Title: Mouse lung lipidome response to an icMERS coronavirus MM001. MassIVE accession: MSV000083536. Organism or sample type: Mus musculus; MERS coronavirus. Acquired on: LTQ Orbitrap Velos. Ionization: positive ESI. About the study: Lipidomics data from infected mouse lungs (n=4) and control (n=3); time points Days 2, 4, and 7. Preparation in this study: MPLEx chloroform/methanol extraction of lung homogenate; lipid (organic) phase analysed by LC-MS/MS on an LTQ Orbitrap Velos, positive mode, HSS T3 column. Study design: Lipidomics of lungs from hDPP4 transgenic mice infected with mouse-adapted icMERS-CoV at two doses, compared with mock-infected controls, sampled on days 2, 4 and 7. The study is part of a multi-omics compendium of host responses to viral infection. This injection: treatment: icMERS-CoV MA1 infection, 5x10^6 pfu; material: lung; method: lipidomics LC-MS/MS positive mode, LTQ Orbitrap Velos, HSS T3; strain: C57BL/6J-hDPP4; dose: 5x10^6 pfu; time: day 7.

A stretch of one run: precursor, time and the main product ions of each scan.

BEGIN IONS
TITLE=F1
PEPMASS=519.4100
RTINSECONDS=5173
255.2099 7
305.3795 7
313.2430 6
327.2703 7
389.3566 6
407.3608 6
431.5160 5
437.3971 5
445.4886 13
457.6830 7
459.3223 25
460.4948 9
461.3834 30
463.5207 5
473.5685 7
475.5672 7
483.5664 7
484.4013 6
491.4796 7
501.4668 100
502.4074 20
503.6017 6
END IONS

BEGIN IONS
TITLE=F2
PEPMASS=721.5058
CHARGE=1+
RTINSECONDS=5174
146.9819 5
184.0731 100
185.0766 8
595.3365 5
END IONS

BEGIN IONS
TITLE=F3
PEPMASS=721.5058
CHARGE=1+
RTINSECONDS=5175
184.0437 76
534.2456 10
595.5234 42
597.6157 31
606.7142 25
622.5124 12
623.5658 48
633.6465 17
635.5912 12
647.5006 11
658.1516 11
659.7063 18
660.8224 15
661.5623 69
662.5007 14
663.4401 22
676.9946 12
685.5448 30
687.5441 10
702.8385 60
703.6838 100
704.5762 60
END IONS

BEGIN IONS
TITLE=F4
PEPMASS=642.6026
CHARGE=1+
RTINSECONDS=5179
95.0857 9
97.1030 6
111.1179 7
117.0978 5
123.0798 7
123.1164 6
164.8917 5
210.2356 5
255.2338 7
265.1492 5
283.2574 8
284.2686 7
303.3186 6
363.6611 6
396.4710 5
446.1727 7
470.7982 6
525.5808 14
569.4185 6
575.1313 5
635.4662 6
642.5969 100
END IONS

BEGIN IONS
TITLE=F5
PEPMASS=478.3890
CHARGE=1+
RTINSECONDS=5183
219.2379 5
329.0684 5
391.3246 17
393.1706 6
401.4354 5
405.3176 7
411.4816 6
415.2558 9
417.7189 13
418.4243 23
419.2967 29
420.3285 23
421.3930 18
423.2405 5
434.5217 10
436.4322 7
437.2868 7
442.4362 7
443.4376 18
460.4098 100
461.4251 89
462.4720 5
END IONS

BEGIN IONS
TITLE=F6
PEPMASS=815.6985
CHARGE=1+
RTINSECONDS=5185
184.1012 100
185.0622 6
757.7933 5
797.8510 33
END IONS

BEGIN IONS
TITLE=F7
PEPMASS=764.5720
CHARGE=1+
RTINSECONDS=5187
184.1062 13
185.1533 5
465.5125 4
491.5584 10
547.8242 5
576.6469 5
623.6620 100
640.7885 18
663.6672 6
677.8344 6
679.5388 6
691.7135 4
703.7649 5
704.6294 17
705.6375 8
706.6001 10
721.6829 11
728.6061 7
729.8213 8
746.1217 6
746.7863 48
747.7599 29
END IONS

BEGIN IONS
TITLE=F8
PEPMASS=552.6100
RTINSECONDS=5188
296.3548 38
492.1900 15
496.4565 52
534.6558 100
535.6239 72
END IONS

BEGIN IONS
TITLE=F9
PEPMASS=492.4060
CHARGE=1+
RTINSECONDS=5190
101.9402 18
103.9110 19
106.9611 19
107.9695 15
128.9992 18
137.9429 19
138.0496 20
167.9936 35
175.1119 65
203.7961 17
224.0192 25
234.8401 17
270.2425 100
277.2218 20
END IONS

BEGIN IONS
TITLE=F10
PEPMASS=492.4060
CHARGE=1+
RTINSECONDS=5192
296.2094 7
327.2653 7
337.2177 8
403.7737 7
405.3033 10
407.1240 7
418.3473 9
431.5024 11
432.4746 29
433.4116 29
434.3540 34
435.3060 7
437.4863 7
447.3532 92
448.3757 20
451.1348 7
456.4137 17
457.3431 17
474.4100 100
475.3990 95
476.4470 9
484.0378 23
END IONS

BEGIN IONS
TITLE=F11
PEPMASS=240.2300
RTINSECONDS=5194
138.1572 4
141.1744 8
180.2256 100
181.1501 46
182.1098 55
183.2269 11
198.1482 15
222.2181 82
223.2684 37
END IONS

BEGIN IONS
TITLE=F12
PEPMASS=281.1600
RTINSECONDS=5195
149.1538 6
150.0380 8
151.0569 14
205.0888 23
206.1253 45
207.1177 100
221.1674 8
245.2955 6
263.2688 42
264.2432 8
END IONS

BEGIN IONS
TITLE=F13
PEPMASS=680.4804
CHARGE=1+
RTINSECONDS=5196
480.4719 4
564.7615 4
568.5800 6
595.3539 7
606.5308 8
619.5701 4
620.5569 22
621.4653 5
622.4990 15
623.6926 5
624.6188 24
644.7018 10
645.6767 6
662.5848 100
663.6505 66
END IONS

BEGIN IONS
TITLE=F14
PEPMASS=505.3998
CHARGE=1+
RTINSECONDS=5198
180.9942 7
215.1683 8
233.1282 7
305.1839 7
309.2963 7
329.2660 8
343.2744 8
359.3988 6
363.2173 12
377.0955 8
393.3652 16
403.2187 8
444.3935 9
445.3976 46
446.3155 7
447.3290 29
461.4874 16
469.4955 11
487.4128 100
488.3659 42
489.1578 7
497.1303 15
END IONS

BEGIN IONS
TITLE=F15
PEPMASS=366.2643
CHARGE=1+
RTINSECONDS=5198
123.0983 5
138.1726 6
206.1093 5
233.1532 6
250.1715 6
254.2983 5
265.1884 6
271.3267 5
278.2274 7
279.1581 10
281.2514 5
288.1516 5
290.2797 5
293.2681 11
306.2425 38
307.0807 13
308.1610 15
309.1574 8
320.7319 4
324.3656 9
348.3866 77
349.3849 100
END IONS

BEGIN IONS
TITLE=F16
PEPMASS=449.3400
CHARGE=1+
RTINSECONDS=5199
141.1183 81
142.1110 49
165.1443 8
247.0591 7
277.2182 6
290.2209 63
291.2437 71
308.2898 19
309.2779 31
352.2902 6
371.3868 7
389.3925 30
390.2402 11
391.2588 16
404.6858 6
406.4321 8
407.4766 7
414.2906 7
421.4990 6
423.7728 6
431.5065 100
432.4287 31
END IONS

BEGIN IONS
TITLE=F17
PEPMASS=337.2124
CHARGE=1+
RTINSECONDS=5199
175.1333 4
179.1792 13
180.1335 4
221.2292 4
223.2678 5
235.2352 6
249.2913 20
253.2193 7
263.3001 13
265.2881 5
266.3015 6
277.3195 59
279.1922 28
281.2792 7
291.3586 7
301.3463 14
302.2920 6
319.3071 100
320.2789 19
END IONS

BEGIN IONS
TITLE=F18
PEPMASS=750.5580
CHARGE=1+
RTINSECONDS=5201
184.0802 6
361.3356 13
364.2827 64
365.3711 10
387.4166 21
390.3871 75
493.4229 7
585.2700 6
607.6636 7
609.7070 10
626.7664 68
652.7047 8
663.5308 27
676.7307 7
690.4811 27
692.7017 23
707.5850 10
721.8223 6
722.9039 9
731.7948 15
732.6582 100
733.6750 41
END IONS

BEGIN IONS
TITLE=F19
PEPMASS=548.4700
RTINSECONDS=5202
107.9668 16
133.0859 32
136.8532 15
150.1460 16
177.9878 16
186.2118 18
209.0940 16
258.2461 15
264.2684 100
275.0986 14
398.2115 16
409.9780 17
490.1097 16
529.3759 16
530.5303 48
END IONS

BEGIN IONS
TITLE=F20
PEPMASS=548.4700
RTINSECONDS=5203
264.2789 10
292.3051 7
305.2133 8
306.2148 7
343.1591 5
416.6740 5
435.3473 5
460.4356 9
461.4347 11
463.4209 5
475.3875 13
487.4753 7
488.4160 18
489.3089 24
490.4155 13
493.4090 7
502.6050 14
512.4041 9
513.4083 17
530.5256 100
531.4629 76
532.3865 5
END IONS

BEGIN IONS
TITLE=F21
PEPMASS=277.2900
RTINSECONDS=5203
132.1384 44
146.1540 100
221.1171 5
END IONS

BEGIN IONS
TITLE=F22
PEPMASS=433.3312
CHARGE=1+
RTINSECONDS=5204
98.9844 100
149.0234 15
154.1198 5
208.9532 14
210.9500 15
END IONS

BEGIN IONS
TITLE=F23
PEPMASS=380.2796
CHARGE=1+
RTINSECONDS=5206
210.1977 7
249.2251 6
259.2264 6
267.3044 6
293.3548 5
295.2766 8
306.7003 5
310.3647 5
316.1240 5
320.3628 29
321.2294 42
322.2043 24
323.2719 8
335.3756 7
336.3057 7
338.1983 15
339.2579 6
344.4113 6
345.4046 10
362.3300 100
363.3434 59
364.3556 8
END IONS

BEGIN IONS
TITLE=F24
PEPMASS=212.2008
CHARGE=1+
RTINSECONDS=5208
141.1743 10
152.1715 100
153.1546 8
155.1883 8
194.2338 32
END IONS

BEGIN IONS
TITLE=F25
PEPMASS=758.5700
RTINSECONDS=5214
184.0946 100
281.1063 37
282.0643 6
341.1193 6
355.1609 6
429.1452 18
430.3487 4
503.2049 34
504.3103 5
698.6227 13
699.6531 25
739.9185 5
740.8818 25
741.7920 12
END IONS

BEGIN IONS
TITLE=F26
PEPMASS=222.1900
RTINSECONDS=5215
119.0473 9
150.1750 5
162.0523 75
163.1293 48
176.1976 14
180.0685 55
180.9296 10
182.0829 24
187.1334 5
194.2236 7
195.2016 4
204.2415 100
205.1740 52
207.1693 7
END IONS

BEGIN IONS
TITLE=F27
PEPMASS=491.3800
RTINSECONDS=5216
97.1015 20
109.1011 26
137.1330 19
140.8817 14
161.1378 10
179.0273 31
207.8936 11
211.0961 17
250.2113 12
269.1357 16
292.1057 13
322.2240 12
403.1965 17
417.2216 31
472.8882 11
473.3771 13
491.3813 100
END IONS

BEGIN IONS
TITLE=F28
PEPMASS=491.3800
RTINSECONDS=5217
269.1917 6
291.3487 5
379.3103 7
399.4734 5
403.3129 14
409.3515 5
417.3650 7
431.3512 29
432.2672 12
433.3322 22
434.3283 5
435.3595 7
445.4471 6
447.2661 5
449.4195 5
450.3477 11
455.4414 6
456.4848 10
459.3832 5
473.4556 100
474.3468 20
482.7840 14
END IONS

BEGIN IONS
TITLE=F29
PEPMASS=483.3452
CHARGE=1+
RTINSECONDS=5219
205.1261 8
227.1696 23
295.2908 7
297.2541 6
309.3731 7
329.3188 13
343.2939 14
351.2525 6
367.3481 7
381.3296 8
395.2960 11
423.3353 56
424.3192 16
425.2407 33
426.2564 11
439.3746 8
447.3131 11
449.4186 6
464.7625 12
465.4887 100
466.4280 58
475.0649 22
END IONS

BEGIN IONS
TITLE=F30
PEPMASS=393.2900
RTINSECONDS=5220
149.0448 40
150.0361 40
151.0826 21
154.9514 7
167.1535 9
169.1550 8
233.2887 7
261.2344 7
263.2563 7
279.2278 10
280.2682 42
281.2938 56
305.3174 12
333.2599 32
334.2732 13
335.2072 27
347.3528 7
349.2435 8
357.3260 12
358.2673 9
375.3697 100
376.4127 44
END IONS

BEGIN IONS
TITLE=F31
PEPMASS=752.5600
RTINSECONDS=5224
361.3846 25
364.3133 82
389.3506 30
392.3815 100
453.5019 14
479.5395 12
481.4883 10
509.5890 6
577.6336 8
611.6633 8
628.7810 9
654.9071 10
665.5667 7
667.5017 10
692.6553 17
693.5878 21
694.6299 11
709.6890 11
716.7581 8
717.6931 6
734.7490 97
735.7072 56
END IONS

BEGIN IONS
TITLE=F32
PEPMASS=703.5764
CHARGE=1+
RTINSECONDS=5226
184.0521 100
184.9596 5
643.5744 12
645.6189 11
667.6418 4
685.6891 48
686.6359 17
END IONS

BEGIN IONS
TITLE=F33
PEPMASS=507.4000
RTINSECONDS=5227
90.9899 30
95.0856 97
97.1008 49
104.9285 37
109.1012 77
111.1168 45
116.9964 28
121.1013 46
123.1166 41
180.9956 36
227.2255 27
243.0166 100
271.0479 67
466.1645 40
END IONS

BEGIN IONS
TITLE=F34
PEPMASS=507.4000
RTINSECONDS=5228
253.2344 5
255.2679 6
419.3755 7
445.4830 9
446.8118 5
447.4488 25
448.4133 13
449.3997 19
450.5054 5
461.4890 8
463.4115 7
471.5567 12
489.4725 100
490.4329 24
END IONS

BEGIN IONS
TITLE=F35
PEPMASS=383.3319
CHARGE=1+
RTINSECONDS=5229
157.1326 5
163.1918 10
193.2157 5
245.3031 5
251.2036 7
253.2360 7
281.2983 5
295.2697 11
301.2888 21
309.3484 8
323.2630 35
324.2983 8
325.3194 18
327.1145 58
328.1439 6
337.3739 5
339.3173 5
341.2590 7
347.3603 7
355.2126 6
365.3366 100
366.3434 23
END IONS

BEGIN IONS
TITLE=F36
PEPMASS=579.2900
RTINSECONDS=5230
239.2841 8
267.3335 8
301.2154 100
519.4453 8
521.4337 6
560.6939 11
561.6037 22
562.7345 11
570.8405 9
END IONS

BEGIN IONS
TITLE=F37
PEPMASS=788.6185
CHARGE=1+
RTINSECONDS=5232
184.0526 100
185.1031 11
603.6225 10
647.7336 7
728.5605 7
729.5734 4
730.7395 7
769.9575 7
770.8131 26
771.8088 18
END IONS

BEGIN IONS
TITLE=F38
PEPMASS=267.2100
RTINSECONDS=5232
123.0807 2
169.0860 4
193.1698 35
224.9787 7
249.1998 1
267.2071 100
END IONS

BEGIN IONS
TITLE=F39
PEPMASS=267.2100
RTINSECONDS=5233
121.1072 5
165.2160 4
169.1255 20
193.2424 100
203.2488 9
207.2270 15
209.2631 8
210.1566 4
211.1920 10
225.2055 8
231.2078 13
239.1821 4
249.2704 57
250.2978 9
END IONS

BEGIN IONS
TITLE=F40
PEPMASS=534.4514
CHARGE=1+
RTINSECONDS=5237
92.0740 51
93.8861 51
95.9945 64
118.9736 57
168.9680 59
170.8924 49
196.0491 55
293.6776 76
343.7212 71
474.8667 100
502.1153 64
END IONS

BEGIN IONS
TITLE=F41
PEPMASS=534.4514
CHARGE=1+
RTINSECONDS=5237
269.2112 7
343.3357 7
403.3200 11
416.3223 5
447.2990 16
449.3499 10
452.9868 7
461.4061 8
462.3591 5
474.2790 20
475.3540 21
476.3356 29
479.3769 9
489.2299 9
490.8952 6
498.3640 13
499.3873 8
505.2638 6
516.4582 100
517.4377 73
518.4575 6
526.6127 6
END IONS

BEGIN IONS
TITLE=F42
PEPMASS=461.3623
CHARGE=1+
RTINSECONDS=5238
149.0235 100
167.0333 4
255.1205 9
269.1354 5
END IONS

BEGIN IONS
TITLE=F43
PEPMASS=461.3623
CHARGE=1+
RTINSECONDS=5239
99.1167 38
141.1424 67
149.0630 9
155.1743 56
255.1403 4
289.1511 100
303.2544 79
307.2279 41
321.2551 33
329.4014 5
387.3799 4
401.2470 11
403.2679 15
405.3982 8
425.4647 5
443.3747 31
444.3671 9
END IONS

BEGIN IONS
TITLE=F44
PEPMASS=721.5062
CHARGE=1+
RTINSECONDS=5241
146.9818 4
184.0732 100
185.0764 8
END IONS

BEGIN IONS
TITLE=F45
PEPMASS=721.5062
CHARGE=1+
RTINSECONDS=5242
184.0783 64
397.4316 10
469.4993 12
591.4113 12
595.3423 31
597.7275 34
605.6324 9
606.8901 10
622.6897 12
623.5968 54
632.7905 10
636.3033 11
647.6426 13
660.7524 14
661.6018 56
662.4210 10
663.5575 34
685.5264 18
686.5994 15
702.9791 58
703.7823 100
704.7550 46
END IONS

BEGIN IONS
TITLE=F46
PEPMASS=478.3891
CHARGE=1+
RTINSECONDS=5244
307.3634 9
325.1971 8
337.2471 8
390.3945 7
391.4183 20
393.1604 13
416.5022 8
417.3887 11
418.4461 34
419.3182 27
420.1884 35
421.2128 7
432.3589 7
433.4186 15
434.4864 7
435.2993 8
436.4298 13
437.3494 9
443.2719 22
450.5352 8
460.3581 100
461.2885 72
END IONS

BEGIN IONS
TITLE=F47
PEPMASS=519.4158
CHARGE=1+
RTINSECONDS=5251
95.0864 50
97.1012 56
109.1016 100
121.1005 43
123.0416 59
125.1319 41
137.0574 34
181.0834 77
195.0987 68
239.1218 49
253.1414 78
255.1201 100
280.2665 52
281.2679 60
313.1620 82
371.2055 46
387.1965 55
501.4825 76
509.2671 35
END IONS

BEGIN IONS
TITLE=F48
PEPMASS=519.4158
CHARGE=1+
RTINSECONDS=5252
239.0963 5
255.2800 10
281.2799 9
311.3101 5
313.3206 5
327.3412 5
357.2531 5
371.3411 6
387.3469 9
431.4164 6
443.3097 9
445.3795 11
459.3992 28
460.3764 5
461.3103 27
473.4776 13
475.4650 5
477.4930 6
483.3576 15
501.4609 100
502.3545 21
503.2835 5
END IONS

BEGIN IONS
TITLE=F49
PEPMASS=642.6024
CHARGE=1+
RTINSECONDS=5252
109.1010 7
133.0856 9
184.0707 7
255.2322 7
302.1838 5
317.1422 6
510.0704 5
525.5785 15
582.8775 5
642.5944 100
END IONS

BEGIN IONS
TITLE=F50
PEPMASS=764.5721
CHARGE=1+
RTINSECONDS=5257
102.1279 36
184.0732 100
185.0771 23
186.0778 12
623.5019 14
END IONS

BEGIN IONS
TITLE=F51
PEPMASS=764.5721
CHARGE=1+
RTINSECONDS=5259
184.0594 15
378.2982 5
465.4937 7
467.3495 9
468.2845 5
493.4936 14
508.3041 7
575.3427 7
603.6854 6
623.6564 100
634.6810 6
640.8268 13
687.5774 5
703.8225 5
704.7661 17
706.7067 9
728.8145 10
729.7371 7
745.8502 10
746.7563 53
747.6954 41
755.9354 6
END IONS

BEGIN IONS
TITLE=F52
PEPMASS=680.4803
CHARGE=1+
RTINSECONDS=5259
95.0861 17
121.8404 14
123.0801 17
133.0862 27
143.0724 16
148.8586 14
178.8837 14
217.1179 18
248.8469 14
307.7042 14
311.2967 29
430.0010 14
493.2561 18
494.2552 18
495.2731 15
549.3112 30
550.3152 94
553.3352 15
606.3770 100
651.0968 14
662.4360 53
662.6834 43
END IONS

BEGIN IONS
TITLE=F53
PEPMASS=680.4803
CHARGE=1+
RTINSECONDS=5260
593.6614 6
595.3787 5
603.6572 4
606.6097 7
608.4487 4
620.6898 13
621.7024 10
622.6642 10
623.4964 4
624.5187 23
634.7554 5
644.5505 5
645.5242 6
662.6426 100
663.6135 57
END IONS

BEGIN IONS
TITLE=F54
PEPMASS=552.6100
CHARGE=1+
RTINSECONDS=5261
352.4342 13
492.4068 16
493.3464 13
494.3256 11
495.3495 14
496.4371 67
534.6380 100
535.6265 89
END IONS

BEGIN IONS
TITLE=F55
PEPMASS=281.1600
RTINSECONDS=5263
148.9839 8
150.1420 12
151.0571 10
205.1056 23
206.1652 41
207.1369 100
221.2350 11
235.2407 6
263.2763 41
END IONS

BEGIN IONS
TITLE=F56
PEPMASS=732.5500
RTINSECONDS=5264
184.0797 100
547.4746 5
647.6893 16
672.6687 5
674.5748 6
713.7743 7
714.7797 23
715.7750 21
END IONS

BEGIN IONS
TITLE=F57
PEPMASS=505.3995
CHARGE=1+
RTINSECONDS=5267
193.0065 5
209.1976 9
267.3080 5
323.3885 6
341.2639 5
349.7101 5
361.3878 6
363.2293 7
402.3906 5
421.2070 6
431.4463 8
445.3562 46
447.3884 9
448.4280 7
459.4177 7
460.5010 7
463.3621 6
469.4137 9
471.1682 7
487.5399 100
488.4945 24
497.2246 16
END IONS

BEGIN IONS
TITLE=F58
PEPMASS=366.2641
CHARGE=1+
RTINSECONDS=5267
118.0200 9
131.1438 8
209.2624 8
212.1116 8
234.2252 8
265.1816 9
279.1953 30
283.2315 6
299.3285 11
306.3139 49
307.2245 30
308.2381 15
309.2328 14
311.1860 8
320.2808 19
321.3373 10
322.3975 16
324.2416 14
330.2489 10
338.2854 9
348.2642 100
349.3274 87
END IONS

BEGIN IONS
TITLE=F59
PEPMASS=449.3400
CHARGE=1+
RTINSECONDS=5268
141.1525 81
142.1812 42
143.1132 27
289.2397 43
290.2234 82
291.1892 100
308.3094 22
309.3106 36
352.8546 8
361.4133 9
386.4185 7
387.3872 12
389.3167 12
390.2810 11
391.3311 28
392.1373 9
408.2646 7
413.3148 10
414.4616 9
431.5223 93
432.3218 30
440.5382 11
END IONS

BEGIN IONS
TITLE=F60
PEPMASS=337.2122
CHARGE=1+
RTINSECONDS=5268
165.1670 11
195.1491 8
221.2691 6
225.1735 5
237.2540 6
249.2333 17
263.2330 6
265.2134 8
275.2320 11
277.1913 65
279.1764 15
281.2316 6
291.3028 7
292.2370 5
293.2763 8
294.2295 6
295.2133 25
301.2267 7
305.1875 5
309.2612 6
319.2607 100
320.2597 20
END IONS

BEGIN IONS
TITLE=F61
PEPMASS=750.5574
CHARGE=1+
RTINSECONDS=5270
184.0752 7
361.3712 16
364.3104 46
365.3328 9
387.3227 19
390.3734 47
494.5096 8
609.7289 13
626.6682 66
652.6497 40
662.1566 7
663.6525 34
665.4951 7
690.7610 28
692.7465 10
697.6139 7
704.4940 8
707.7737 10
715.5223 9
731.9386 20
732.7299 100
733.7566 22
END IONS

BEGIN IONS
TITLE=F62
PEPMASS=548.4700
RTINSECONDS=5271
125.9752 14
209.2241 19
230.9439 19
264.2680 100
312.0399 17
385.0532 15
477.0996 17
495.4186 15
530.4603 18
530.5316 60
END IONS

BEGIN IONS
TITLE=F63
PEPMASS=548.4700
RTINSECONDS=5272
264.3232 13
292.3074 6
305.1851 7
306.2368 10
343.3182 6
417.3247 6
461.4293 7
463.3799 10
475.4560 6
487.3975 9
488.3563 24
489.3629 27
490.4516 18
491.2654 8
502.5192 9
503.3575 5
512.5927 6
513.4571 13
530.5244 100
531.4399 54
532.4293 7
540.1819 9
END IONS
